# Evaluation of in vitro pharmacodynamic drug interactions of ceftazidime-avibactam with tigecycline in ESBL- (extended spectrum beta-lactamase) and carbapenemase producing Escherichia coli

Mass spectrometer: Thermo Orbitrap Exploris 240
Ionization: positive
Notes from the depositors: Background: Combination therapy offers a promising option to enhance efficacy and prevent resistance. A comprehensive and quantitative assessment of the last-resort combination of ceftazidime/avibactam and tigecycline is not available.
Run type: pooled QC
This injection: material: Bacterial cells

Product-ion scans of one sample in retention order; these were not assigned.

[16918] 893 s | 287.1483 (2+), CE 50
VS (over 50%) | 110.0712	74.0600	70.0651	120.0809
S (15 to 50%) | 84.0810	122.0712	185.1040	228.4285	228.4031	178.0602	112.0871	162.0939	471.5717	116.0343	228.6565	69.1916

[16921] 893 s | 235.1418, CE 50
VS (over 50%) | 84.0807	85.0840
M (4 to 15%) | 130.1059
W (up to 4%) | 110.0713	56.0494	129.1021	218.1217	131.0896	102.1106	70.0650	148.1159	57.0528	101.1073	60.0443	130.0867	217.1377	103.0948

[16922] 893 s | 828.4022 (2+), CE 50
VS (over 50%) | 228.4053
S (15 to 50%) | 228.4373	1240.5824	171.0767
M (4 to 15%) | 388.2220	670.8843	184.1638	304.2456	200.3223

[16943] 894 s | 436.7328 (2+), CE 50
VS (over 50%) | 228.4056	129.1026	331.2091
S (15 to 50%) | 101.0711	631.3553	158.0928	228.4364	446.2388	372.7026	574.3357	299.6899	123.9472	100.5123

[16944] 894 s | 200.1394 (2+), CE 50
VS (over 50%) | 84.0807
S (15 to 50%) | 228.4092	183.1137	86.0960	99.0551	175.1197
M (4 to 15%) | 70.0652	60.3665

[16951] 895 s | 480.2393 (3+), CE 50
VS (over 50%) | 501.2437	578.2797	228.4274	288.0882	358.3947

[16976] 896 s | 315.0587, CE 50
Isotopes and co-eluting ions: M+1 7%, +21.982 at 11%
VS (over 50%) | 84.0445	70.0288
S (15 to 50%) | 60.0444	84.0806	70.0655

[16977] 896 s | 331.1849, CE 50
VS (over 50%) | 70.0651	84.0809	82.0652	128.0701	86.0968
S (15 to 50%) | 129.1023	93.0167	64.0170	75.0550	222.9093

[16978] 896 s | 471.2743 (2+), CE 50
VS (over 50%) | 110.0714	228.4267	173.1294	129.1025	648.3550
S (15 to 50%) | 228.4017	491.8242	223.1552	283.2129	380.5737	127.8115

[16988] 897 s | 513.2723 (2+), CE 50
VS (over 50%) | 129.1024	228.4201
S (15 to 50%) | 769.3895	448.7959

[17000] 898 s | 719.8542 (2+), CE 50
VS (over 50%) | 719.8531	228.4178
S (15 to 50%) | 634.8030	171.0770
M (4 to 15%) | 541.2557	1051.3223	971.0815	1428.0199	742.6362	174.6601

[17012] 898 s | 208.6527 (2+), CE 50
VS (over 50%) | 228.4104	70.0652
S (15 to 50%) | 84.0805	181.0977	84.0443
M (4 to 15%) | 175.1194	393.3094	324.1398	59.1166	247.5704	208.6556

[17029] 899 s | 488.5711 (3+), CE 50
VS (over 50%) | 228.4061
S (15 to 50%) | 228.4371	168.1747	167.2933

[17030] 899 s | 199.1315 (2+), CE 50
VS (over 50%) | 86.0963	228.4268	110.0711	84.0806
S (15 to 50%) | 156.0772	69.0699	70.0653
M (4 to 15%) | 72.0806	220.6999	235.4947	122.0430	141.0851	126.1676	61.1980	154.1815	194.5839

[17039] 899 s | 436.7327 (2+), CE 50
VS (over 50%) | 129.1021
S (15 to 50%) | 446.2347	228.4294	101.0711	331.2093	158.0916	175.1205	372.7047	208.3776	351.2243	744.4175
M (4 to 15%) | 178.1234	131.0202	112.9088

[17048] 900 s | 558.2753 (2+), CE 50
VS (over 50%) | 228.4043	228.4351
S (15 to 50%) | 347.0489	744.3923	322.7894	453.0954	457.5953	175.9383	217.8706

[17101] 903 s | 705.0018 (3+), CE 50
VS (over 50%) | 228.4051	228.3868	228.4547
S (15 to 50%) | 683.3399	683.6657	778.1154	1869.5769	228.5135	184.5955	427.9912	152.1938

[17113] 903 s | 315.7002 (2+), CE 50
VS (over 50%) | 84.0806
S (15 to 50%) | 72.0807	228.4256
M (4 to 15%) | 175.1189	70.0652	502.3009	201.1245	621.4470	217.3838	129.1019	181.7684	134.3165	66.9408	319.5457	161.0238	214.5441	85.0844

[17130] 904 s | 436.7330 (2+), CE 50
VS (over 50%) | 129.1024	331.2093	228.4067
S (15 to 50%) | 446.2379	175.1185	631.3504	112.3103	372.7066	143.1606	209.0140	313.1375	110.6830

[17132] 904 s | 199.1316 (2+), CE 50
VS (over 50%) | 86.0964	228.4060	110.0715
S (15 to 50%) | 84.0810	156.0775	70.0650	228.4365	72.0804	74.0964	297.1046	221.3718	67.8103	69.0698

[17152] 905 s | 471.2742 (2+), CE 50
VS (over 50%) | 228.4330	228.4008
S (15 to 50%) | 110.0714	173.1290	791.4427	793.2383	404.5676
M (4 to 15%) | 180.6830	110.7293	313.9364	103.6926	163.8261	174.1322

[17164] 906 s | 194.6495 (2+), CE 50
VS (over 50%) | 84.0806	228.4181
S (15 to 50%) | 86.0966
M (4 to 15%) | 129.1024	130.0854	98.0606	218.5403	70.0651	52.2094	60.7452	61.8074	117.7065

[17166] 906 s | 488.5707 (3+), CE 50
VS (over 50%) | 228.4238
S (15 to 50%) | 851.1142

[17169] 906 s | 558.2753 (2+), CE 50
VS (over 50%) | 228.4080
S (15 to 50%) | 129.1023	228.4391	424.0018	218.7538

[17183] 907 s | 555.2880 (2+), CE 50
VS (over 50%) | 228.4315	228.3989
M (4 to 15%) | 127.0867	842.3658	495.9012	683.3046	527.0045	947.5336	159.5503	149.3887

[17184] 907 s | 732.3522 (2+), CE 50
VS (over 50%) | 228.4174	732.3506
S (15 to 50%) | 639.8146	171.0773
M (4 to 15%) | 1291.2195	284.7156	162.3912

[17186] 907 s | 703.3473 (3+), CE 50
VS (over 50%) | 228.4077
S (15 to 50%) | 703.3577	1678.2252	362.0131	204.9721
M (4 to 15%) | 161.7964	343.6086

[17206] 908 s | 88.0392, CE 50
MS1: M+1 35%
VS (over 50%) | 42.0337
S (15 to 50%) | 88.0392	43.0544	70.0654

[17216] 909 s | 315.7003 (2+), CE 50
VS (over 50%) | 84.0807
S (15 to 50%) | 72.0807	228.4184	175.1191
M (4 to 15%) | 70.0651	129.1021	502.3000	502.6713	87.2159

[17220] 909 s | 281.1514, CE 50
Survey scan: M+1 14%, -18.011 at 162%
VS (over 50%) | 134.0819
S (15 to 50%) | 136.0760	116.0713	66.9203

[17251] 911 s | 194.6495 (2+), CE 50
VS (over 50%) | 84.0807
S (15 to 50%) | 86.0964
M (4 to 15%) | 228.4183	129.1024	130.0867	70.0653	135.0445
W (up to 4%) | 154.1389	184.8148	115.4288	128.6466

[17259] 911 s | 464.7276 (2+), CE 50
VS (over 50%) | 228.4178
S (15 to 50%) | 129.1019	840.4345	371.6961	141.0651	372.1964	188.4575

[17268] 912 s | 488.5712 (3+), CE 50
VS (over 50%) | 228.4075	228.4341	570.2983	683.3514	391.0717
S (15 to 50%) | 192.1099	985.3265	153.9442

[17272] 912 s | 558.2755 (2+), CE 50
VS (over 50%) | 228.4307	129.1029	228.3991
S (15 to 50%) | 446.2348	331.2109	174.3299	438.9639	204.7508

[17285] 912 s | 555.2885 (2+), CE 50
VS (over 50%) | 228.4260
S (15 to 50%) | 228.3950
M (4 to 15%) | 641.2963	866.4122	555.2913	781.3989	197.1048	160.5377	129.1023	481.1457	327.1654	141.9294

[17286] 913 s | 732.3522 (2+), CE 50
VS (over 50%) | 732.3607	228.4173	582.2963
S (15 to 50%) | 950.4689	171.0775
M (4 to 15%) | 429.0326	423.8853

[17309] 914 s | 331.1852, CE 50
VS (over 50%) | 128.0709	70.0652	82.0651
S (15 to 50%) | 84.0806	86.0962	84.0443	194.0887	173.1949	143.1180	311.0594

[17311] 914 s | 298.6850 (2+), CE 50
VS (over 50%) | 70.0651	228.4046
S (15 to 50%) | 228.4355	140.1435
M (4 to 15%) | 205.8438

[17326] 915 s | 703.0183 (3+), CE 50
VS (over 50%) | 228.4168
S (15 to 50%) | 703.0192
M (4 to 15%) | 246.3018	873.0492	155.4573

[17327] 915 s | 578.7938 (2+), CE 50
VS (over 50%) | 228.4070
S (15 to 50%) | 514.4405	282.2808

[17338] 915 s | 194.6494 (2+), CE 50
VS (over 50%) | 84.0806
S (15 to 50%) | 86.0964
M (4 to 15%) | 228.4093	129.1024	70.0652	130.0866
W (up to 4%) | 98.0599	68.5249	83.7881	276.9417	148.1118	62.2633

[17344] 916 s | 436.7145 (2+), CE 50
VS (over 50%) | 228.4332	228.4014
S (15 to 50%) | 852.3566
M (4 to 15%) | 138.6199	572.2538	729.4997	127.7350

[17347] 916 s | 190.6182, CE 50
VS (over 50%) | 84.0808
S (15 to 50%) | 110.0716	156.0769
M (4 to 15%) | 118.9595

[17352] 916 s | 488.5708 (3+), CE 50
VS (over 50%) | 228.4025	228.4318	639.8181
S (15 to 50%) | 754.9442	235.4807	582.3096	416.2277	240.5832	293.4743	281.0030

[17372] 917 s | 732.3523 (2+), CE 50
VS (over 50%) | 732.3500
S (15 to 50%) | 582.3002	171.0767	950.4706	228.4016	582.8053	228.4311	175.1200	639.8138	1353.3232	932.9791	1049.3817	268.1300
M (4 to 15%) | 714.4243	251.6644	266.0347

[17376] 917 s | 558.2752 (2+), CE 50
VS (over 50%) | 228.4110
S (15 to 50%) | 129.1025	331.2128	524.4488	393.9111	400.4266	431.4651

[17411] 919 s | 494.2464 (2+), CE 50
VS (over 50%) | 228.4085
S (15 to 50%) | 129.1030	730.3851	228.4394	432.2157	129.0669
M (4 to 15%) | 731.3833	186.1242	365.6964	265.7859	187.1484	617.3304	187.6463	235.2347	151.0716

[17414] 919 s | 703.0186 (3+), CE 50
VS (over 50%) | 228.4099
M (4 to 15%) | 228.4407	171.0765	703.0183	675.7782	1043.4971	203.5211

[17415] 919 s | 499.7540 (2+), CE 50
VS (over 50%) | 228.4024	228.4343
S (15 to 50%) | 127.0867	645.3249	198.9429	765.7339	115.0868

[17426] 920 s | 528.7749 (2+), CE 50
VS (over 50%) | 129.1018	127.0868	187.1068
S (15 to 50%) | 116.6644	228.4095	228.4331	347.0578	539.6425	115.2389	116.6542	112.0867

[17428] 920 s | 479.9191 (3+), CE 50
VS (over 50%) | 228.4176
S (15 to 50%) | 268.9601

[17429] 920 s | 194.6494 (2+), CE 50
VS (over 50%) | 228.4174	84.0809
S (15 to 50%) | 70.0655
M (4 to 15%) | 180.1538	90.0495	296.0156	58.7506	82.6880

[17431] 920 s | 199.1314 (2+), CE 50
VS (over 50%) | 228.4024	228.4349
S (15 to 50%) | 84.0809	86.0966	72.0809	110.0714
M (4 to 15%) | 74.0967	156.0766	108.9846	62.7623	245.9984	117.8035	56.1011	119.4961

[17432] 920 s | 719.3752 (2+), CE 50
VS (over 50%) | 228.4099
M (4 to 15%) | 228.4405	634.3201	498.8340	554.0212	177.9807

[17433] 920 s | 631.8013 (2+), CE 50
VS (over 50%) | 228.4196
S (15 to 50%) | 228.3579	159.0757	228.4824	175.3331	330.3282	707.1169	154.6790

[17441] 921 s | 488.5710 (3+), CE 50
VS (over 50%) | 228.4111
S (15 to 50%) | 242.7544	175.1180

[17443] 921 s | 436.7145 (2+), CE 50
VS (over 50%) | 228.4287	629.2578	129.1025	115.0868	450.3100	147.1133	155.0831	233.5904	133.1949	211.7359	267.7831	200.6861

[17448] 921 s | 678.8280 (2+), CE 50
VS (over 50%) | 228.4046	228.4348	187.1078
S (15 to 50%) | 1191.3611	163.6456	392.4211	270.4585	1007.7925	212.0324	195.0086	830.1631	149.5519

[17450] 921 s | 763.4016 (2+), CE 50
VS (over 50%) | 228.3947	228.4542	228.4406
S (15 to 50%) | 228.5148	459.0428	256.7074	287.0457	927.5934	406.6129

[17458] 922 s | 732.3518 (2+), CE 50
VS (over 50%) | 732.3529	228.4311	582.2957
S (15 to 50%) | 228.3990	950.4670	582.7997	175.1184	300.5919	171.0761	674.8425	640.3180	300.5352

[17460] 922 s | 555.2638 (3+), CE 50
VS (over 50%) | 228.4298
S (15 to 50%) | 153.1078	1266.4269	807.2745	187.1073	383.1808	294.4075

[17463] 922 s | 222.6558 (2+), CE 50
VS (over 50%) | 70.0650	86.0965	228.4040
S (15 to 50%) | 60.0557	228.4354	175.1188
M (4 to 15%) | 85.5823	266.7487	166.1127	54.9382	52.9073	51.3230	268.8593	166.7826	103.2557	445.6182	248.3525	130.0818	93.6251	54.1038	52.8090

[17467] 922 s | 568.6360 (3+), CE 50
VS (over 50%) | 228.4348	228.3965
S (15 to 50%) | 228.3822	317.1263	234.4795	231.5364	598.4911	464.1493
